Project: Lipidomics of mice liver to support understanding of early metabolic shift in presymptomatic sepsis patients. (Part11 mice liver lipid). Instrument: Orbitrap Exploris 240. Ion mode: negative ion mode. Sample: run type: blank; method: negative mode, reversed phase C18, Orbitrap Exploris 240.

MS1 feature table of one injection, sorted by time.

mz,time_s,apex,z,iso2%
421.841,608,4.2e4,-,-
342.824,608,4.0e4,-,-
566.774,608,3.6e4,-,-
616.224,608,3.4e4,-,-
503.140,608,3.3e4,-,-
501.859,608,3.2e4,-,-
378.276,608,2.9e4,-,-
495.845,608,2.9e4,-,-
473.852,608,2.8e4,-,-
452.845,608,2.8e4,-,-
222.811,608,2.7e4,-,-
227.494,608,2.7e4,-,-
359.872,608,2.4e4,-,-
790.783,608,2.9e4,-,-
625.803,609,2.9e4,-,-
225.002,609,2.7e4,-,-
227.796,610,5.3e4,-,-
371.900,610,3.4e4,-,-
478.817,610,2.7e4,-,-
333.895,610,2.6e4,-,-
326.904,610,3.0e4,-,-
301.863,610,2.6e4,-,-
227.497,611,2.4e4,-,-
304.870,612,3.2e4,-,-
461.116,612,3.2e4,-,-
212.946,612,3.0e4,-,-
640.837,612,2.5e4,-,-
593.853,613,3.5e4,-,-
557.816,613,3.3e4,-,-
310.858,613,2.9e4,-,-
541.839,613,2.4e4,-,-
690.779,614,3.2e4,-,-
374.846,614,3.1e4,-,-
291.200,614,3.1e4,-,-
690.844,614,2.6e4,-,-
780.760,615,2.9e4,-,-
784.768,615,2.6e4,-,-
414.882,616,3.1e4,-,-
904.768,616,2.8e4,-,-
362.940,616,3.3e4,-,-
